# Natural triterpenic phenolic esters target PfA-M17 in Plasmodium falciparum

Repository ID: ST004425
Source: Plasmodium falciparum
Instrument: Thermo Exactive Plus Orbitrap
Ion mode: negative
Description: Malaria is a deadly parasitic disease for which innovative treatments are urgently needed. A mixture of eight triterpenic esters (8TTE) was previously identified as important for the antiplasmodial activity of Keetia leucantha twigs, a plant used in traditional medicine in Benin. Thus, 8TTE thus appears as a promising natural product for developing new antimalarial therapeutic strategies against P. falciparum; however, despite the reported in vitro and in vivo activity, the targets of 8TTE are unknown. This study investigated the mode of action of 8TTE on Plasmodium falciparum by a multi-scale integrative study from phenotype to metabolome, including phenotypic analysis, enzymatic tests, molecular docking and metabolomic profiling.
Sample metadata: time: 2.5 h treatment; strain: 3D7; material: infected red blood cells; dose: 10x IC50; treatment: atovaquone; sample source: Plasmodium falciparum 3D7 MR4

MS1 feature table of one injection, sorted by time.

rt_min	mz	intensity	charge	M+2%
19.64	477.332	8.7e5	-	-
19.64	283.203	6.9e5	-	-
19.64	573.389	6.0e5	-	-
19.64	489.332	5.2e5	-	-
19.65	411.358	2.1e6	1	-
19.65	704.556	1.1e6	1	-
19.65	542.478	5.3e5	-	-
19.65	336.273	5.0e5	-	-
19.66	607.504	4.9e6	1	-
19.66	473.217	1.2e6	1	-
19.66	575.405	1.2e6	-	-
19.66	692.556	1.0e6	1	-
19.66	343.225	9.9e5	-	-
19.66	306.206	9.5e5	-	-
19.66	350.280	6.7e5	-	-
19.66	438.285	5.9e5	-	-
19.66	283.203	5.7e5	-	-
19.66	378.228	5.2e5	-	-
19.67	595.504	3.8e6	1	-
19.67	290.175	1.2e6	-	-
19.67	664.561	1.1e6	1	-
19.67	510.226	8.7e5	-	-
19.67	342.240	6.5e5	-	-
19.67	738.671	6.0e5	-	-
19.68	401.337	3.4e6	1	-
19.68	626.546	2.6e6	1	-
19.68	593.525	1.3e6	-	-
19.68	373.225	1.2e6	-	-
19.68	636.530	1.1e6	1	-
19.68	662.582	7.7e5	1	-
19.68	680.593	7.4e5	-	-
19.68	696.588	6.8e5	-	-
19.68	640.525	5.1e5	-	-
19.69	252.160	5.1e6	1	-
19.69	432.330	3.3e6	1	-
19.69	597.520	2.6e6	1	-
19.69	357.311	1.4e6	-	-
19.69	389.317	1.2e6	-	-
19.69	611.535	1.1e6	1	-
19.69	555.472	1.0e6	1	-
19.69	342.218	8.8e5	-	-
19.69	408.308	7.6e5	-	-
19.69	585.520	7.2e5	1	-
19.69	576.509	6.2e5	-	-
19.69	649.551	6.0e5	-	-
19.70	326.295	2.8e6	1	-
19.70	627.530	2.3e6	1	-
19.70	326.315	2.3e6	1	-
19.70	439.353	1.8e6	1	-
19.70	362.282	1.7e6	1	29
19.70	403.272	1.6e6	1	26
19.70	431.333	1.4e6	-	-
19.70	640.562	1.4e6	1	-
19.70	304.168	1.2e6	-	-
19.70	386.327	9.6e5	-	-
19.70	625.514	9.3e5	1	-
19.70	612.528	7.8e5	-	-
19.70	485.431	6.9e5	-	-
19.70	553.457	6.8e5	-	-
19.70	345.230	6.3e5	-	-
19.70	573.483	6.0e5	-	-
19.70	479.384	5.1e5	-	-
19.70	678.577	5.1e5	-	-
19.70	694.572	5.1e5	-	-
19.70	409.306	2.4e6	1	-
19.70	339.228	2.2e6	1	-
19.70	311.205	1.1e6	-	-
19.70	321.194	7.6e5	-	-
19.70	577.493	7.6e5	-	-
19.70	329.207	7.0e5	-	-
19.70	286.165	5.1e5	-	-
19.71	349.225	3.3e6	-	-
19.71	328.248	1.7e6	1	-
19.71	351.222	1.1e6	-	-
19.71	336.194	8.6e5	-	-
19.72	311.233	2.9e6	1	-
19.72	412.269	1.5e6	-	-
19.72	421.270	1.4e6	1	-
19.72	326.317	1.2e6	-	-
19.72	375.249	1.0e6	-	-
19.72	290.188	6.3e5	-	-
19.72	265.180	5.5e5	-	-
19.72	581.525	5.4e5	-	-
19.73	314.233	2.1e6	1	-
19.73	285.217	1.5e6	1	-
19.73	480.343	1.1e6	1	-
19.73	337.213	6.6e5	-	-
19.74	608.536	2.4e6	1	-
19.74	342.264	1.2e6	-	-
19.74	346.259	8.2e5	-	-
19.74	663.505	7.2e5	-	-
19.74	338.269	5.5e5	-	-
19.75	317.199	3.9e6	1	30
19.75	371.254	2.8e6	-	-
19.75	313.213	2.1e6	1	-
19.75	373.233	1.6e6	-	-
19.75	352.268	1.2e6	-	-
19.75	319.215	7.8e5	-	-
19.75	250.181	6.7e5	-	-
19.76	281.223	4.8e6	1	-
19.77	508.374	8.8e5	-	-
19.78	350.233	3.2e6	1	-
19.78	365.280	1.1e6	1	-
19.78	401.256	1.1e6	-	-
19.78	440.336	5.1e5	-	-
19.79	327.228	1.2e6	1	-
19.79	324.254	7.4e5	-	-
19.79	279.243	6.9e5	-	-
19.80	343.295	2.0e6	1	-
19.80	334.286	1.1e6	-	-
19.80	372.258	9.4e5	-	-
19.80	410.326	5.4e5	-	-
19.80	459.110	5.3e5	-	-
19.80	427.353	5.2e5	-	-
19.81	337.249	4.5e6	1	-
19.81	345.239	2.5e6	1	-
19.81	484.411	1.3e6	1	-
19.81	474.390	1.3e6	1	-
19.81	450.346	1.3e6	-	-
19.81	492.368	5.8e5	-	-
19.82	341.196	2.6e6	1	-
19.82	256.227	2.5e6	1	-
19.82	283.191	2.0e6	1	-
19.82	306.183	1.1e6	-	-
19.82	292.204	1.1e6	-	-
19.82	661.551	8.8e5	1	-
19.82	561.389	8.4e5	1	-
19.83	265.191	3.5e6	1	-
19.83	422.290	1.7e6	1	-
19.83	407.267	5.7e5	-	-
19.84	272.222	5.2e6	1	-
19.84	313.249	2.4e6	1	-
19.84	365.243	2.4e6	1	-
19.84	405.251	1.9e6	1	30
19.84	369.311	1.1e6	1	-
19.84	369.275	4.1e6	1	-
19.84	308.222	1.5e6	1	-
19.84	512.405	9.2e5	-	-
19.84	645.552	6.0e5	-	-
19.85	503.405	2.9e6	1	-
19.85	515.405	2.7e6	1	-
19.85	501.390	2.5e6	1	-
19.85	487.410	1.9e6	1	-
19.85	600.458	1.4e6	1	-
19.85	325.201	8.4e5	-	-
19.85	539.405	8.0e5	-	-
19.85	527.369	5.6e5	-	-
19.86	525.389	1.2e6	1	-
19.86	557.488	6.8e5	-	-
19.86	599.426	5.4e5	-	-
19.87	355.259	5.4e6	1	-
19.87	336.200	4.5e6	1	-
19.87	513.389	3.5e6	1	-
19.87	291.197	2.3e6	1	51
19.87	584.463	1.6e6	1	-
19.87	388.270	1.3e6	-	-
19.87	526.421	1.3e6	1	-
19.87	459.343	1.1e6	-	-
19.87	568.431	9.3e5	-	-
19.87	598.442	8.9e5	1	-
19.87	529.384	8.4e5	-	-
19.87	477.353	8.0e5	-	-
19.87	586.478	6.9e5	-	-
19.87	556.431	5.0e5	-	-
19.88	352.249	5.3e6	1	-
19.88	320.222	2.4e6	-	-
19.88	427.316	2.4e6	1	-
19.88	335.204	2.3e6	-	-
19.88	567.436	2.2e6	1	-
19.88	494.395	1.7e6	1	-
19.88	383.327	1.3e6	-	-
19.88	617.452	1.2e6	1	-
19.88	403.272	1.1e6	-	-
19.88	379.259	1.1e6	1	-
19.88	530.416	9.9e5	1	-
19.88	598.479	9.6e5	-	-
19.88	499.374	8.7e5	-	-
19.88	389.301	8.4e5	-	-
19.88	578.415	8.1e5	-	-
19.88	570.447	8.0e5	-	-
19.88	372.230	6.3e5	-	-
19.88	523.410	5.6e5	-	-
19.88	415.353	5.5e5	-	-
19.88	564.437	5.5e5	-	-
19.88	497.395	5.3e5	-	-
19.89	257.165	3.2e6	1	-
19.89	438.358	3.1e6	1	-
19.89	624.530	1.4e6	1	-
19.89	511.374	7.6e5	1	-
19.89	471.379	6.2e5	-	-
19.89	321.218	6.1e5	-	-
19.89	572.463	5.8e5	-	-
19.90	386.290	2.3e6	1	-
19.90	385.306	1.9e6	1	-
19.90	583.432	9.2e5	-	-
19.90	619.468	8.1e5	-	-
19.91	634.478	4.1e6	1	-
19.91	252.196	3.5e6	1	-
19.91	652.489	7.9e5	1	-
19.91	622.478	6.9e5	1	-
